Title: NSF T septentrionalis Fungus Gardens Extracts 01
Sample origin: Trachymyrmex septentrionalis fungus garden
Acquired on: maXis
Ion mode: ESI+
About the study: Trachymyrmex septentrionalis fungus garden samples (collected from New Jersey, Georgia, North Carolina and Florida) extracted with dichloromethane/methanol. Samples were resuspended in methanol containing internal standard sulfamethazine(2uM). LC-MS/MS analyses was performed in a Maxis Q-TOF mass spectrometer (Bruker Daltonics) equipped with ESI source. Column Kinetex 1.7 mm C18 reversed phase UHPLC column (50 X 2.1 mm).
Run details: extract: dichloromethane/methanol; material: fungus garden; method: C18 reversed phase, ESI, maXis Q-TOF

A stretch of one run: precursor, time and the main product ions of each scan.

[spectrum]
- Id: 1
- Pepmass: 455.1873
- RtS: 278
218.1497:10
244.1025:8
256.0952:8
278.1870:11
293.0991:9
303.0509:10
316.1248:8
317.0707:8
330.9301:8
357.1760:10
365.1342:9
406.3063:27
407.3123:9
415.1104:10
419.1656:9
452.3097:45
453.2531:10
455.1899:100

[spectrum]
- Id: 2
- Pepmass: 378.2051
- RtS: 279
198.1067:7
215.0843:100
216.1372:8
217.1005:76
233.0297:8
233.0954:11
234.0982:12
237.0250:7
241.0765:7
243.0760:7
260.0839:7
261.0922:18
267.1053:7
280.1180:7
283.2578:8
284.1675:8
295.2218:8
362.2053:11

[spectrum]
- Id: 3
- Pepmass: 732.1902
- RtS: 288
168.1060:15
177.1092:100
188.1011:18
199.1216:19
219.1161:24
221.1364:50
222.7957:17
232.1269:29
234.1211:16
318.1905:17
409.8863:17
416.2473:15
425.1489:18
481.2791:17
658.4771:19
701.3829:24
729.1411:16
730.4038:28

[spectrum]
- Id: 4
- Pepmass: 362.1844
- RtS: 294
185.0174:99
195.0836:33
209.0313:38
243.1578:32
250.1102:43
251.1280:73
253.0819:65
257.1217:66
267.0913:56
268.1804:28
285.1037:100
286.0956:52
287.0766:26
303.1106:49
305.1181:46
317.1303:27
337.2039:35
360.0235:32

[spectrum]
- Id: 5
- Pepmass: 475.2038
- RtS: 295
203.0860:15
219.0848:13
225.0895:92
226.0937:36
231.0832:16
251.1232:30
252.0452:15
269.0886:12
270.0574:100
271.0654:32
282.0583:15
313.0940:14
358.1596:45
373.1665:12
376.0975:100
376.1636:14
377.1045:15
475.2035:26

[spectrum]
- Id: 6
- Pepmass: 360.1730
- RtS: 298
217.0805:10
220.0772:6
220.1268:6
221.0253:6
228.0895:7
231.1025:8
236.9849:7
242.0967:8
243.0973:14
244.1096:100
245.1128:48
252.9732:6
269.1259:6
316.8712:8
323.2321:9
339.2020:7
345.1135:8
360.1708:63

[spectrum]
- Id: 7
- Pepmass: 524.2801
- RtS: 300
197.0947:6
207.0840:4
213.0911:100
214.0961:11
225.0899:29
226.1010:4
233.0674:5
241.1583:4
256.1227:4
285.1035:6
312.1954:19
319.1392:9
331.1327:10
389.0290:4
408.1557:5
422.1389:4
425.1714:5
453.9458:8

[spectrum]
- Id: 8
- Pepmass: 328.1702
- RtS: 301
195.1517:9
198.1326:11
203.0513:10
211.1490:9
218.0903:9
235.1166:9
246.0912:100
247.1009:32
248.0958:21
257.0927:9
284.1147:13
285.0942:15
301.1065:10
303.0844:9
305.0905:12
320.0511:12
321.1044:9
326.0241:11

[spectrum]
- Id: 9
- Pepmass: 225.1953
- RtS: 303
179.0830:9
187.0602:8
225.1970:100

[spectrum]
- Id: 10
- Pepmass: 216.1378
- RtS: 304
203.0916:14
216.1385:100

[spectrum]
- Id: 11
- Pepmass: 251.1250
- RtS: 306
168.9961:15
176.0349:15
178.0729:11
193.1228:23
201.0540:11
203.0943:10
204.0905:18
205.0973:12
209.0605:14
215.0848:100
216.0899:54
216.1219:17
218.0754:10
230.1022:12
231.0408:9
233.0934:10
233.1344:13
249.0878:12

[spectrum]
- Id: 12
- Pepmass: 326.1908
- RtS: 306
192.0882:4
213.0872:5
220.8676:7
225.1287:16
226.0770:5
237.0563:6
243.1054:15
244.1132:100
244.1965:2
245.1163:30
246.1248:19
247.1001:6
247.1314:5
305.0664:6
305.2110:6
307.1449:4
308.0661:7
